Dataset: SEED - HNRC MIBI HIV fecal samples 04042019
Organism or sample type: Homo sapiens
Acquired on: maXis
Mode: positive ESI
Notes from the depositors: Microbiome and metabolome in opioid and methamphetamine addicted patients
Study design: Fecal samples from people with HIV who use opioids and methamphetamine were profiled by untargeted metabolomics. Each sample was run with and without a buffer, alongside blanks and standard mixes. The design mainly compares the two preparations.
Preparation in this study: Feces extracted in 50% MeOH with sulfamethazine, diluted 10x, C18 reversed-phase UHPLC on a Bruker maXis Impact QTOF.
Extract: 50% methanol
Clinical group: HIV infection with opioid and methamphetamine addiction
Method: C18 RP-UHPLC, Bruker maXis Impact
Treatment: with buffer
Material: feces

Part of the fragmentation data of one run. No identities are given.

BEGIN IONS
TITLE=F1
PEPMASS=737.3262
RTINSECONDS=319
98.0077 7
155.0300 33
156.0493 5
169.0827 10
187.0929 42
188.0967 5
195.0622 5
213.0729 37
214.0776 4
250.1644 7
266.1371 15
284.1474 100
285.1504 16
286.1459 6
294.1316 7
312.1427 40
313.1458 7
365.1756 4
426.1909 22
427.1964 6
END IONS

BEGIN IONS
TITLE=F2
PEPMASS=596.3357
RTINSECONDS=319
155.0302 6
180.1047 100
181.1075 13
213.0714 6
284.1470 5
303.1732 5
305.1895 9
345.1833 6
470.2737 12
596.3394 9
END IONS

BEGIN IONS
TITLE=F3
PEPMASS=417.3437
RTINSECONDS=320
180.0846 12
190.0685 4
206.0866 7
207.0953 100
208.0982 12
235.1011 13
306.1759 10
381.3209 5
END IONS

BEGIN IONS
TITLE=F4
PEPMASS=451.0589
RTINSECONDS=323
210.0703 5
353.1210 100
354.1249 30
433.0478 13
435.0460 13
END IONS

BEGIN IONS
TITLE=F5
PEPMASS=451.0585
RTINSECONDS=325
210.0699 6
353.1206 100
354.1246 29
433.0477 12
435.0452 12
END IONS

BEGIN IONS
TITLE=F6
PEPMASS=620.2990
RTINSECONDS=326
167.1211 100
168.1238 12
195.1164 32
196.1184 6
264.1212 20
331.9601 9
351.9666 7
393.9777 15
413.9837 9
415.9793 9
455.9954 16
457.9967 4
476.0017 16
477.9968 28
540.0146 77
541.0190 8
558.0259 24
END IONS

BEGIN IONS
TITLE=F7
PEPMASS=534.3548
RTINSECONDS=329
103.0412 6
145.1044 6
161.1338 4
199.1499 6
213.1662 4
215.1820 4
227.1837 9
255.2150 7
288.1590 5
289.2188 5
365.3268 21
366.3305 7
383.3374 60
384.3417 17
385.3421 4
401.3487 31
402.3513 11
441.3393 7
459.3522 38
463.2948 100
464.2977 33
465.2986 10
481.3030 11
482.3073 6
END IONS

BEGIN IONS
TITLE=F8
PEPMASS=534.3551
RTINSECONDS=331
103.0421 5
119.0883 6
120.0844 4
145.1041 6
147.0811 5
147.1168 4
165.0927 4
173.1342 5
175.1134 5
201.1711 5
213.1665 6
227.1841 6
255.2144 8
256.2165 6
288.1620 6
365.3267 15
369.2114 5
383.3368 56
384.3391 22
401.3484 32
402.3529 12
441.3448 14
459.3510 42
463.2944 100
464.3001 28
465.2973 8
481.3019 9
531.3607 6
END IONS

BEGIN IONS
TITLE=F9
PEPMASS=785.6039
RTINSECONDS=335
309.2638 27
310.2665 7
337.2582 9
339.2734 16
355.2695 43
356.2724 13
357.2849 100
358.2882 29
373.2797 53
374.2823 18
375.2939 8
391.2911 32
392.2935 10
END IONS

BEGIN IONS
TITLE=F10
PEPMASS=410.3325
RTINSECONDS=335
107.0871 5
109.1031 4
121.1038 4
133.1031 5
135.1203 5
145.1034 34
146.1066 4
147.1196 9
149.1355 15
159.1199 8
161.1345 8
163.1508 5
173.1358 4
187.1519 6
199.1514 13
201.1670 11
213.1680 9
215.1841 15
227.1461 4
227.1826 6
245.1582 8
261.1885 5
309.2628 100
310.2661 27
319.2480 7
327.2734 5
337.2588 27
338.2605 8
355.2692 78
356.2731 20
357.2820 11
373.2802 22
374.2827 6
END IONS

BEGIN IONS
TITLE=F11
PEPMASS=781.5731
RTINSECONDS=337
309.2632 58
310.2667 15
337.2588 21
338.2618 6
355.2695 84
356.2728 23
373.2802 100
374.2834 28
391.2911 41
392.2945 11
END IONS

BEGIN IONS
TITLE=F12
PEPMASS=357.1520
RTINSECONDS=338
67.0302 1
85.0414 3
98.0079 3
103.0559 1
119.0629 1
120.0833 1
130.0672 3
140.0557 3
144.0580 24
145.0609 2
145.0772 1
145.1037 3
146.0620 2
148.0786 5
149.1356 1
155.0629 1
156.0708 2
168.0584 2
169.0792 2
171.0938 2
172.0916 2
183.0620 1
210.0811 5
214.1015 9
215.1050 1
226.0774 1
239.0970 2
250.1635 2
251.1678 1
273.1178 5
274.1209 1
309.2624 2
357.1517 100
END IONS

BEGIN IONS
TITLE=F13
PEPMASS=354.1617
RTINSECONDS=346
70.9969 8
98.0079 47
117.0725 8
120.0832 7
126.0391 100
127.0415 10
128.0331 7
157.0815 21
183.0618 38
250.1635 23
251.1668 5
336.3081 8
END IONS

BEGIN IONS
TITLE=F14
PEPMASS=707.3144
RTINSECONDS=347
98.0076 6
126.0396 35
140.0566 13
157.0819 76
158.0853 6
169.0836 5
171.0983 18
183.0611 84
184.0630 9
197.0780 31
250.1627 8
254.1354 100
255.1407 12
268.1518 35
282.1301 48
283.1353 8
296.1490 13
347.1608 8
382.2006 4
410.2150 8
426.1906 13
507.2419 4
END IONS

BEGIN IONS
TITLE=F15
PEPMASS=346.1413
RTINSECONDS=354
136.9245 100
138.9195 7
154.9339 45
193.0546 14
194.0560 5
305.1167 14
306.1159 6
END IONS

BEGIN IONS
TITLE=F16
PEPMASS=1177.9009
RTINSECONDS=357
339.2738 6
357.2848 100
358.2879 25
375.2953 17
376.2988 5
785.6022 10
786.6058 6
END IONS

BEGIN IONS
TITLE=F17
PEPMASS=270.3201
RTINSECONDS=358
85.1030 2
102.1297 4
184.2091 3
186.2249 30
187.2299 4
270.3202 100
END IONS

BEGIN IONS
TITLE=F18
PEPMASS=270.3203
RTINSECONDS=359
102.1314 3
184.2065 2
186.2247 31
187.2265 3
268.2725 1
270.3198 100
END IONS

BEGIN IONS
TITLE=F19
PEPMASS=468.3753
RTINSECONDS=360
145.1028 6
147.1200 4
159.1191 7
161.1349 7
213.1663 11
215.1841 5
227.1833 5
241.2009 6
255.2153 5
287.2047 5
289.2213 5
395.3000 9
397.3162 100
398.3183 29
399.3275 6
413.3101 8
415.2847 4
415.3248 13
416.3312 4
END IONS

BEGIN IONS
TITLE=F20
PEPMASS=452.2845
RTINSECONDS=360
121.1037 6
155.0140 7
216.0662 5
220.2180 5
237.2268 9
280.2681 12
281.2732 4
311.2626 100
312.2661 25
383.3343 14
415.2854 7
END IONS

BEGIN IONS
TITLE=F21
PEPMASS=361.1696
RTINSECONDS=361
98.0078 44
117.0719 6
120.0829 4
140.0553 100
141.0583 9
142.0515 5
171.0981 17
197.0777 35
250.1634 21
268.1536 9
END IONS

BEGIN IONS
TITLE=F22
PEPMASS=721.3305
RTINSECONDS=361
140.0554 29
171.0981 49
172.1010 5
197.0779 67
198.0806 8
250.1637 5
268.1525 100
269.1555 17
270.1502 5
296.1476 40
297.1507 7
426.1913 13
END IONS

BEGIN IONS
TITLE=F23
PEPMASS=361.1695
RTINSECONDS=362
98.0077 47
117.0718 6
120.0829 4
140.0553 100
141.0584 9
142.0514 4
171.0979 16
197.0775 33
250.1632 20
251.1665 4
268.1535 7
END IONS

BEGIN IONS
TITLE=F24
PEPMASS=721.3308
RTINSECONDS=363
140.0552 31
171.0979 50
172.1007 5
197.0777 72
198.0806 8
250.1633 5
268.1523 100
269.1554 17
270.1500 5
296.1474 38
297.1503 7
426.1911 13
END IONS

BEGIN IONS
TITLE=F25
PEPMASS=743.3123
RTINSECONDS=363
529.2301 2
573.2227 40
574.2261 14
575.2245 4
741.2975 6
743.3120 100
END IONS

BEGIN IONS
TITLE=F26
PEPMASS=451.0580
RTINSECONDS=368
89.0607 6
105.0472 3
130.0677 2
131.0709 3
133.0899 10
135.0575 3
137.0616 3
147.0848 3
148.0821 3
157.0771 6
159.0490 3
160.0534 16
162.9527 23
164.9510 27
173.1344 4
177.1153 4
225.0668 7
226.0758 3
254.1079 7
261.1349 3
289.1158 15
290.1186 4
303.9917 6
305.1591 3
305.9925 3
317.0063 3
318.0127 3
319.0054 4
321.9905 2
355.1261 3
371.1374 3
381.3151 3
383.3416 3
437.2452 5
449.2942 38
451.0577 100
END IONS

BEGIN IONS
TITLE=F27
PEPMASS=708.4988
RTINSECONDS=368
87.0466 8
89.0613 36
131.0723 11
133.0882 100
134.0908 10
175.0994 13
177.1152 54
178.1181 6
219.1256 5
221.1419 11
259.2091 9
265.1672 6
309.1934 5
625.4022 7
691.4692 8
708.5007 13
END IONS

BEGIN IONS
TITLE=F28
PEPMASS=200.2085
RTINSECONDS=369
74.0643 7
83.0876 5
88.0790 22
102.0958 20
103.0971 8
116.1110 7
130.1288 5
144.1461 7
200.2076 100
END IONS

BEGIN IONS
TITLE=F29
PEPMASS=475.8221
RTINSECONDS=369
87.0479 10
89.0631 66
102.0717 9
124.0849 8
131.0756 7
133.0909 100
134.0940 9
144.0819 20
147.0860 55
149.1004 7
173.1022 15
177.1187 44
191.1144 23
199.1014 7
221.1481 8
235.1421 9
239.1575 9
259.2145 12
261.1404 18
283.1855 8
305.1673 34
349.1956 35
350.1987 8
393.2239 34
394.2262 8
407.2182 11
437.2509 58
438.2574 11
451.2457 27
452.2488 9
465.2592 8
END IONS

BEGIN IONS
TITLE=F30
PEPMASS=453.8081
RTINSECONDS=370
87.0471 10
89.0629 100
91.0578 8
121.0690 15
133.0909 91
134.0939 9
147.0863 84
149.1025 13
173.1023 18
175.1032 9
177.1191 36
191.1141 49
199.1001 10
217.1111 13
221.1471 9
233.0775 9
259.2154 12
261.1407 31
283.1853 8
305.1675 39
306.1707 8
349.1943 38
350.2007 9
383.3440 20
393.2234 45
394.2265 12
407.2169 15
421.2332 10
437.2509 40
438.2544 10
451.2482 41
452.2467 11
END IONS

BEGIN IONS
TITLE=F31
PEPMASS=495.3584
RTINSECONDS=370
87.0477 10
89.0632 62
102.0710 6
121.0691 6
124.0852 8
131.0750 7
133.0907 100
134.0942 6
144.0827 13
147.0858 44
149.1010 5
155.1049 9
166.0971 6
173.1027 10
174.1398 5
175.1055 6
177.1185 48
191.1137 17
221.1462 10
235.1406 5
239.1573 9
259.2151 11
261.1418 7
283.1857 8
305.1682 20
327.2127 7
349.1960 21
393.2239 25
407.2184 8
437.2518 39
438.2541 8
451.2474 15
481.2784 40
482.2819 6
493.3350 5
END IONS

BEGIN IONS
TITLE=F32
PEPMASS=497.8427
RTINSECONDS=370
87.0483 12
89.0647 82
102.0735 10
124.0880 10
131.0771 6
133.0930 100
134.0965 7
144.0841 14
147.0881 48
149.1034 5
155.1070 7
166.0981 8
173.1053 12
174.1419 6
177.1215 43
191.1161 19
221.1492 10
235.1458 5
239.1615 6
259.2192 9
261.1450 9
283.1889 8
305.1737 17
349.2007 22
350.2036 6
393.2293 24
407.2216 8
437.2580 36
438.2622 10
451.2509 16
481.2855 37
482.2865 10
495.2809 23
496.2861 10
END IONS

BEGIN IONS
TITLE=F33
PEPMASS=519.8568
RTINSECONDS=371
87.0482 8
89.0646 66
90.0683 6
102.0729 11
121.0717 7
124.0877 13
133.0928 100
134.0964 6
144.0843 15
147.0880 36
155.1075 7
166.0986 8
173.1045 10
174.1420 5
175.1066 5
177.1210 48
178.1247 5
188.1134 6
191.1164 15
221.1497 8
235.1436 6
259.2183 12
261.1440 5
283.1876 5
305.1728 12
349.2001 17
393.2300 21
407.2254 5
437.2568 24
438.2607 6
451.2538 9
481.2869 34
482.2919 10
495.2805 18
END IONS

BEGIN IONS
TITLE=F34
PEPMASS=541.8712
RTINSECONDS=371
80.0587 7
87.0488 12
89.0647 69
102.0727 11
124.0872 13
131.0770 9
133.0930 100
134.0964 9
144.0844 21
146.1009 7
147.0880 28
155.1073 9
166.0989 15
173.1044 9
175.1076 6
177.1210 51
188.1133 6
191.1165 14
221.1485 14
235.1453 5
259.2203 13
305.1722 10
349.2017 16
393.2286 17
394.2304 5
437.2568 22
451.2527 8
481.2839 32
482.2897 7
495.2813 11
525.3138 35
526.3155 9
539.3082 16
540.3149 6
END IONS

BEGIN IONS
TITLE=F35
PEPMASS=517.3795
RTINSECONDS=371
87.0477 7
89.0645 67
102.0723 5
124.0876 10
131.0762 6
133.0929 100
134.0960 9
144.0836 25
147.0880 31
155.1073 8
166.0988 15
173.1049 11
175.1155 6
177.1213 57
178.1267 6
184.0826 27
188.1133 6
191.1167 18
221.1493 13
259.2170 10
283.1898 7
305.1720 13
327.2170 6
349.2003 18
393.2301 20
407.2271 6
437.2579 27
451.2529 14
481.2849 38
482.2885 5
495.2787 15
END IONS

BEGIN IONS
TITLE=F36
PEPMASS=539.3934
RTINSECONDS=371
87.0485 9
89.0642 63
90.0683 4
102.0734 9
124.0870 9
131.0767 5
133.0927 100
134.0964 6
144.0844 15
147.0879 25
155.1068 10
166.0975 16
173.1049 7
175.1072 6
177.1214 52
188.1129 6
191.1155 13
199.1353 5
221.1495 13
235.1453 4
259.2179 8
305.1723 8
327.2166 5
349.2003 11
393.2301 17
407.2237 4
437.2581 17
438.2630 5
451.2516 9
481.2869 28
482.2925 5
495.2784 11
525.3142 28
526.3176 6
537.3680 6
END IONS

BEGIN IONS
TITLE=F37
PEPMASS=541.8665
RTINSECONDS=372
87.0485 11
89.0640 82
102.0718 15
124.0869 8
131.0760 13
133.0917 100
144.0834 26
147.0864 30
149.1024 7
155.1052 10
166.0969 15
173.1042 11
175.1068 6
177.1196 56
178.1208 6
184.0815 26
188.1105 6
191.1155 18
221.1483 14
259.2181 10
305.1701 8
327.2174 6
349.1982 13
393.2262 24
437.2545 26
451.2477 9
481.2830 29
482.2872 7
495.2763 10
525.3099 37
526.3141 9
539.3052 20
540.3042 7
END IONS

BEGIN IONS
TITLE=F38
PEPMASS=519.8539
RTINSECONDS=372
87.0488 4
89.0636 50
102.0728 7
124.0864 9
125.0050 5
133.0918 68
134.0951 7
144.0840 11
147.0868 27
166.0978 9
173.1041 4
175.1084 5
177.1203 29
184.0816 100
185.0850 8
188.1109 8
191.1157 11
221.1473 8
235.1427 6
259.2178 8
261.1415 6
305.1711 9
349.1978 14
393.2267 16
407.2236 6
437.2560 20
451.2507 12
481.2820 24
482.2874 8
495.2809 13
496.2827 4
517.3251 4
518.3092 4
END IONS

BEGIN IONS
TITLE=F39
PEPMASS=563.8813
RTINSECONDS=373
87.0485 5
89.0638 27
102.0716 4
133.0918 49
144.0837 11
147.0876 9
166.0982 9
177.1196 22
191.1156 7
221.1480 5
259.2169 5
294.2169 100
295.2198 16
349.1979 4
393.2270 5
437.2553 9
481.2824 13
495.2795 4
525.3111 14
539.3035 7
END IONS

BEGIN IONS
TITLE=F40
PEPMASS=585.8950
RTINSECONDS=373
87.0496 5
89.0637 30
124.0861 4
131.0772 5
133.0921 44
144.0826 8
147.0871 11
155.1054 5
166.0961 10
173.1053 5
177.1192 20
191.1163 5
221.1478 4
316.2000 100
317.2030 15
393.2307 5
437.2530 6
481.2852 9
525.3109 10
526.3138 4
539.3032 5
569.3365 12
END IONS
